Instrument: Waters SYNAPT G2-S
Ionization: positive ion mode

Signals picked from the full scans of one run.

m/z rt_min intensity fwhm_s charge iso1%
227.1846 6.06 2.9e3 21 - -
165.1024 6.06 2.6e3 26 - -
598.3323 6.06 1.8e3 50 - -
217.1042 6.06 1.8e3 76 - -
116.0709 6.06 1.5e3 33 - -
261.1307 6.06 1.0e3 41 - -
124.0245 6.06 9.2e2 38 - -
689.3262 6.06 8.0e2 55 - -
103.9559 6.06 7.5e2 46 - -
133.0634 6.06 6.2e2 29 - -
246.1237 6.14 7.3e3 21 - -
164.0567 6.14 6.3e3 13 - -
460.2499 6.14 4.0e3 26 - -
626.3632 6.14 1.7e3 38 - -
224.1280 6.14 1.4e3 96 - -
132.1018 6.14 1.4e3 22 - -
321.1306 6.14 1.2e3 43 - -
188.0712 6.14 1.1e3 16 - -
382.1782 6.14 1.1e3 21 - -
551.6312 6.14 9.8e2 51 - -
574.3311 6.14 8.6e2 21 - -
581.2368 6.14 8.1e2 26 - -
592.2619 6.20 7.2e3 17 - -
664.2683 6.20 4.5e3 17 1 56
231.0856 6.20 3.0e3 21 - -
644.1505 6.20 2.7e3 38 1 45
127.1231 6.20 2.6e3 22 - -
311.2366 6.20 2.6e3 12 - -
630.2172 6.20 2.5e3 17 - -
648.2968 6.20 2.4e3 12 - -
652.1348 6.20 2.4e3 26 - -
465.2382 6.20 2.3e3 17 - -
129.0544 6.20 1.7e3 17 - -
135.0301 6.20 1.4e3 17 - -
203.1796 6.20 9.5e2 17 - -
780.1471 6.20 8.3e2 62 - -
348.2866 6.20 8.1e2 41 - -
155.1183 6.20 7.7e2 21 - -
145.1013 6.20 5.8e2 21 - -
528.2696 6.28 6.6e3 17 - -
645.1615 6.28 5.0e3 45 1 40
584.2358 6.28 4.7e3 17 - -
564.2680 6.28 4.7e3 17 - -
244.1539 6.28 3.8e3 26 - -
627.2903 6.28 3.6e3 17 - -
106.0498 6.28 3.5e3 17 - -
544.2641 6.28 3.2e3 17 - -
568.2634 6.28 3.0e3 17 - -
363.2869 6.28 2.7e3 21 - -
611.2484 6.28 1.0e3 24 - -
705.1284 6.28 9.6e2 41 - -
339.2886 6.34 7.7e3 29 1 21
681.2386 6.34 5.9e3 17 - -
581.3057 6.34 5.6e3 24 - -
563.2951 6.34 5.2e3 17 1 32
287.2366 6.34 5.0e3 17 - -
677.2420 6.34 4.5e3 26 1 38
498.2797 6.34 4.3e3 21 - -
137.1252 6.34 4.0e3 12 - -
620.1641 6.34 4.0e3 21 - -
421.2693 6.34 3.8e3 17 - -
697.2102 6.34 3.7e3 26 - -
441.2370 6.34 3.6e3 17 - -
317.0624 6.34 3.6e3 17 - -
575.1205 6.34 3.2e3 16 - -
137.2063 6.34 3.0e3 16 - -
637.2727 6.34 2.9e3 21 1 27
137.1093 6.34 2.4e3 29 - -
750.5591 6.34 2.1e3 21 - -
429.3200 6.34 1.9e3 26 - -
137.3018 6.34 1.9e3 16 - -
137.1724 6.34 1.7e3 16 - -
307.2005 6.34 1.4e3 38 - -
137.3496 6.34 1.1e3 29 - -
504.2699 6.34 1.1e3 29 - -
307.6319 6.34 9.7e2 16 - -
687.2076 6.34 9.5e2 46 - -
327.2897 6.34 8.9e2 21 - -
418.2788 6.34 7.6e2 33 - -
422.1005 6.42 6.8e3 16 - -
595.2820 6.42 6.7e3 21 - -
235.0139 6.42 5.3e3 21 - -
356.0776 6.42 4.4e3 17 - -
153.0408 6.42 3.6e3 16 - -
651.0345 6.42 3.1e3 21 - -
290.0585 6.42 3.1e3 16 - -
537.1647 6.42 2.0e3 16 - -
307.6119 6.42 1.6e3 29 - -
182.0676 6.42 1.4e3 12 - -
603.1105 6.42 1.2e3 21 - -
305.0285 6.42 1.2e3 16 - -
219.0363 6.42 1.0e3 29 - -
645.1681 6.42 9.9e2 38 - -
611.2571 6.48 6.3e3 26 1 34
642.1511 6.48 5.2e3 43 1 46
635.0602 6.48 4.2e3 21 1 44
619.0854 6.48 3.6e3 21 1 37
581.1297 6.48 2.7e3 16 - -
597.1046 6.48 2.6e3 21 - -
731.3431 6.48 2.2e3 21 - -
687.3179 6.48 2.1e3 29 - -
137.2971 6.48 2.1e3 29 - -
775.3719 6.48 2.0e3 12 - -
819.3965 6.48 1.3e3 21 - -
331.0242 6.48 1.2e3 41 - -
412.2833 6.48 9.7e2 29 - -
842.4887 6.48 9.1e2 29 - -
613.1828 6.48 6.2e2 37 - -
511.2128 6.54 6.3e3 21 - -
534.3076 6.54 4.3e3 21 - -
555.2388 6.54 4.1e3 21 1 44
313.0514 6.54 4.0e3 38 - -
599.2645 6.54 3.8e3 24 1 20
290.1955 6.54 3.5e3 21 - -
578.3375 6.54 3.1e3 12 - -
490.2841 6.54 3.1e3 16 - -
229.1547 6.54 3.1e3 29 - -
710.4122 6.54 2.0e3 21 - -
430.2952 6.54 1.3e3 38 - -
754.4406 6.54 1.3e3 17 - -
798.4663 6.54 1.1e3 29 - -
288.1801 6.63 7.8e3 21 - -
407.1875 6.63 4.5e3 13 - -
583.2535 6.63 4.1e3 21 - -
446.2583 6.63 3.6e3 17 - -
639.1908 6.63 3.4e3 26 - -
644.1579 6.63 3.1e3 33 - -
429.2322 6.63 2.6e3 17 - -
451.2127 6.63 2.2e3 26 - -
807.5708 6.63 1.1e3 67 - -
478.1958 6.63 1.1e3 17 - -
784.5801 6.63 8.5e2 38 - -
541.2614 6.63 8.1e2 75 - -
536.2413 6.69 7.6e3 17 1 29
319.1358 6.69 7.4e3 12 - -
337.2518 6.69 6.4e3 17 - -
363.1614 6.69 6.3e3 17 - -
204.0328 6.69 5.9e3 17 - -
264.0543 6.69 5.5e3 17 - -
558.2238 6.69 5.5e3 17 - -
554.2534 6.69 5.4e3 17 - -
149.0597 6.69 4.8e3 17 - -
574.1976 6.69 4.7e3 12 - -
520.2679 6.69 4.6e3 17 - -
694.1470 6.69 4.3e3 12 - -
645.3296 6.69 4.0e3 17 - -
185.0980 6.69 3.0e3 17 - -
721.5052 6.69 2.3e3 21 - -
319.2412 6.69 2.3e3 22 - -
710.1191 6.69 2.1e3 12 - -
525.3716 6.69 1.5e3 38 - -
553.2947 6.69 1.2e3 24 - -
126.0224 6.69 9.7e2 17 - -
285.3341 6.69 8.4e2 55 - -
487.5068 6.69 4.6e2 33 - -
282.0483 6.77 7.8e3 17 - -
266.0747 6.77 5.9e3 13 - -
597.3314 6.77 3.1e3 17 - -
280.1181 6.77 2.0e3 38 - -
595.3452 6.77 1.8e3 21 - -
321.1331 6.77 1.4e3 58 - -
281.0085 6.83 7.1e3 29 - -
265.0345 6.83 7.0e3 12 - -
761.3003 6.83 6.3e3 12 1 19
117.0573 6.83 6.2e3 17 - -
475.1693 6.83 5.3e3 12 - -
130.0654 6.83 4.6e3 12 - -
249.0604 6.83 4.4e3 16 - -
243.0444 6.83 4.3e3 12 - -
115.0543 6.83 4.0e3 12 - -
577.2789 6.83 3.9e3 17 1 33
404.1601 6.83 2.7e3 33 1 40
799.2560 6.83 2.5e3 12 - -
158.0823 6.83 1.5e3 16 - -
307.1474 6.83 1.4e3 33 - -
145.0753 6.83 1.3e3 16 - -
483.2194 6.83 7.8e2 29 - -
230.1393 6.83 5.9e2 16 - -
353.1827 6.91 5.7e3 21 - -
112.1123 6.91 3.1e3 16 - -
140.1071 6.91 2.6e3 16 - -
251.0441 6.91 1.8e3 17 - -
136.0761 6.91 1.3e3 29 - -
333.0672 6.91 1.2e3 21 - -
222.1694 6.91 1.1e3 83 - -
585.2705 6.97 2.3e3 34 - -
179.0673 6.97 2.2e3 24 - -
782.5596 6.97 1.4e3 38 1 57
332.2061 7.03 7.9e3 42 1 22
134.1177 7.03 4.9e3 34 - -
275.1096 7.03 4.7e3 16 - -
164.0568 7.03 4.2e3 21 - -
176.0660 7.03 3.5e3 17 - -
112.8955 7.03 2.7e3 21 - -
377.0947 7.03 2.6e3 24 - -
389.2483 7.03 1.6e3 21 - -
114.8929 7.03 1.6e3 21 - -
416.2599 7.03 1.4e3 21 - -
170.1655 7.03 1.3e3 58 - -
571.2720 7.03 6.9e2 38 - -
432.2941 7.12 7.0e3 17 - -
144.0474 7.12 6.6e3 29 - -
122.0713 7.12 6.5e3 17 - -
144.0657 7.12 5.9e3 17 - -
176.1282 7.12 4.8e3 34 - -
520.3361 7.12 4.8e3 46 1 26
186.0757 7.12 4.5e3 17 - -
381.2502 7.12 4.3e3 21 - -
558.2926 7.12 3.6e3 17 - -
126.0552 7.12 3.5e3 17 - -
524.3691 7.12 3.4e3 24 - -
796.5216 7.12 3.1e3 21 - -
522.3521 7.12 3.0e3 24 - -
760.2921 7.12 2.4e3 21 - -
168.0657 7.12 2.1e3 21 - -
139.0583 7.12 2.0e3 17 - -
582.2942 7.12 1.8e3 17 - -
409.2821 7.12 1.8e3 21 - -
266.1607 7.12 1.7e3 24 - -
820.5245 7.12 1.6e3 17 - -
204.1130 7.12 1.6e3 21 - -
663.4534 7.12 1.6e3 21 1 63
497.2343 7.12 1.4e3 58 - -
798.5320 7.12 1.3e3 21 - -
190.1432 7.12 1.3e3 16 - -
194.1176 7.12 1.2e3 21 - -
102.0915 7.12 1.1e3 24 - -
701.4008 7.12 9.5e2 46 - -
249.1335 7.12 9.2e2 29 - -
171.1494 7.12 8.1e2 72 - -
527.2471 7.12 5.8e2 41 - -
318.0690 7.18 6.9e3 12 - -
251.0086 7.18 6.4e3 12 - -
303.0578 7.18 5.0e3 12 - -
212.9786 7.18 4.6e3 12 - -
461.2528 7.18 4.5e3 17 - -
468.2794 7.18 3.7e3 17 - -
344.0651 7.18 3.5e3 12 - -
518.3197 7.18 2.9e3 17 - -
265.1116 7.18 2.8e3 24 - -
544.3372 7.18 2.7e3 29 - -
154.0840 7.18 2.6e3 24 - -
409.1825 7.18 2.5e3 17 - -
779.1482 7.18 2.3e3 21 - -
568.3376 7.18 2.2e3 29 1 51
560.3100 7.18 2.2e3 17 - -
178.1437 7.18 2.2e3 54 - -
365.1575 7.18 1.9e3 17 - -
606.2963 7.18 1.8e3 17 - -
213.1236 7.18 1.6e3 17 - -
439.1948 7.18 1.2e3 96 - -
585.2899 7.18 1.1e3 26 - -
168.0877 7.18 1.0e3 37 - -
371.2250 7.18 9.7e2 29 - -
515.5383 7.18 8.6e2 21 - -
294.2052 7.18 8.2e2 55 - -
717.3589 7.18 7.4e2 42 - -
211.1441 7.18 6.2e2 26 - -
297.1779 7.26 7.2e3 17 - -
102.0550 7.26 2.8e3 22 - -
348.2369 7.26 2.1e3 17 - -
687.2011 7.26 1.2e3 17 - -
673.3391 7.26 7.0e2 79 - -
242.0999 7.32 7.8e3 12 - -
299.1360 7.32 4.3e3 17 - -
159.0651 7.32 3.8e3 12 - -
142.0863 7.32 1.2e3 38 - -
223.1077 7.40 2.3e3 15 - -
284.0985 7.40 1.7e3 17 - -
118.3421 7.40 1.6e3 12 - -
311.0826 7.40 1.1e3 20 - -
118.3028 7.40 1.1e3 17 - -
118.3082 7.40 1.0e3 12 - -
207.0576 7.46 1.2e3 15 - -
118.3303 7.46 1.0e3 17 - -
293.0555 7.46 8.3e2 15 - -
357.2769 7.46 5.9e2 15 - -
375.3552 7.46 5.4e2 37 - -
133.0319 7.52 7.0e3 15 - -
188.0050 7.52 2.1e3 15 - -
101.0167 7.52 2.1e3 20 - -
176.8754 7.52 1.3e3 45 - -
150.0582 7.52 1.1e3 12 - -
104.0529 7.52 9.7e2 17 - -
160.9014 7.52 9.2e2 32 - -
126.0917 7.52 8.6e2 15 - -
463.2697 7.52 3.2e2 25 - -
240.1093 7.60 7.4e3 17 - -
238.0935 7.60 2.3e3 13 - -
220.0829 7.60 1.5e3 13 - -
615.1773 7.60 1.3e3 29 - -
821.4026 7.60 4.9e2 24 - -
476.3043 7.60 4.4e2 49 - -
254.0493 7.60 4.0e2 20 - -
388.2395 7.74 5.0e2 40 - -
433.2468 7.79 4.8e3 17 - -
428.1876 7.79 1.8e3 12 - -
113.0000 7.79 1.5e3 17 - -
226.1427 7.79 9.4e2 24 - -
209.1721 7.79 6.6e2 37 - -
327.3802 7.79 3.8e2 37 - -
178.1438 7.87 1.9e3 29 - -
588.3272 7.87 7.9e2 15 - -
133.0858 7.87 5.6e2 29 - -
244.1110 7.93 3.3e3 17 - -
400.0265 7.93 2.1e3 16 - -
290.9775 7.93 1.1e3 33 - -
590.3144 7.93 1.0e3 15 1 47
775.3685 7.93 3.8e2 25 - -
273.0177 7.99 7.9e3 16 - -
664.0301 7.99 6.2e3 16 - -
110.0073 7.99 1.7e3 16 - -
354.2375 7.99 7.7e2 17 - -
222.1688 7.99 7.4e2 29 - -
178.0855 7.99 5.7e2 16 - -
444.1621 8.07 5.1e3 29 1 24
417.0987 8.07 3.8e3 17 - -
157.0975 8.07 3.5e3 17 - -
161.0712 8.07 2.1e3 13 - -
498.2370 8.07 1.9e3 24 - -
835.2456 8.07 1.1e3 29 - -
283.1211 8.07 1.0e3 33 - -
124.0868 8.07 9.0e2 20 - -
181.1701 8.07 5.1e2 37 - -
163.9689 8.13 7.0e3 41 - -
495.9245 8.13 5.4e3 12 - -
174.1123 8.13 2.6e3 25 - -
366.9001 8.13 2.3e3 34 - -
145.1336 8.13 2.1e3 13 - -
642.9219 8.13 2.1e3 24 - -
674.8679 8.13 1.7e3 29 - -
126.0376 8.13 1.6e3 22 - -
326.9440 8.13 1.6e3 29 - -
629.3115 8.13 7.3e2 29 - -
260.0742 8.13 4.4e2 54 - -
364.9038 8.21 6.2e3 25 - -
833.0105 8.21 5.7e3 25 - -
332.9548 8.21 4.5e3 22 - -
848.9831 8.21 4.4e3 29 - -
435.9805 8.21 4.4e3 29 - -
310.9680 8.21 4.4e3 29 - -
233.0628 8.21 4.3e3 25 - -
169.9857 8.21 3.9e3 25 - -
281.0487 8.21 3.8e3 22 - -
511.8989 8.21 3.8e3 29 - -
203.9311 8.21 2.6e3 22 - -
479.9511 8.21 2.6e3 29 - -
489.9082 8.21 2.5e3 17 - -
658.8947 8.21 2.2e3 12 - -
817.0385 8.21 2.2e3 29 - -
636.9059 8.21 2.1e3 12 - -
326.9384 8.21 2.1e3 25 - -
350.9266 8.21 1.9e3 12 - -
457.9611 8.21 1.7e3 29 - -
723.9651 8.21 1.6e3 25 - -
146.0438 8.21 1.3e3 22 - -
598.9476 8.21 1.3e3 29 - -
497.9216 8.21 1.2e3 24 - -
707.9919 8.21 1.2e3 17 - -
745.9467 8.21 1.1e3 24 - -
187.9570 8.21 1.0e3 34 - -
124.0242 8.21 7.9e2 46 - -
437.9785 8.21 7.2e2 29 - -
725.9637 8.21 6.6e2 24 - -
795.0558 8.27 7.7e3 45 - -
160.0970 8.27 6.1e3 17 - -
686.0110 8.27 3.7e3 24 1 29
137.0598 8.27 3.5e3 26 - -
451.9549 8.27 3.3e3 24 - -
826.9997 8.27 2.9e3 50 - -
701.9847 8.27 2.2e3 21 - -
240.1021 8.27 2.0e3 21 - -
247.0508 8.27 1.9e3 21 - -
294.9992 8.27 1.9e3 29 - -
828.9967 8.27 1.8e3 33 - -
835.0063 8.27 1.8e3 29 - -
103.0545 8.27 1.6e3 17 - -
560.9957 8.27 1.5e3 33 - -
420.0130 8.27 1.2e3 33 - -
670.0414 8.27 9.5e2 25 - -
819.0107 8.27 5.7e2 25 - -
576.9639 8.27 5.6e2 25 - -
134.1177 8.36 3.7e3 29 - -
273.0046 8.36 2.6e3 33 - -
797.0535 8.36 2.2e3 45 - -
400.0206 8.36 2.1e3 16 - -
835.2366 8.36 1.7e3 50 - -
289.9853 8.36 9.7e2 36 - -
815.0210 8.36 9.7e2 29 - -
328.1386 8.36 9.4e2 36 - -
376.0501 8.42 7.5e3 17 - -
664.0297 8.42 7.4e3 21 - -
501.0637 8.42 7.0e3 17 - -
148.0040 8.42 6.4e3 24 - -
301.1503 8.42 5.1e3 17 - -
146.0271 8.42 4.6e3 30 - -
270.0096 8.42 3.7e3 21 - -
233.1496 8.42 2.2e3 12 - -
666.0269 8.42 2.1e3 21 - -
399.0225 8.42 1.6e3 33 - -
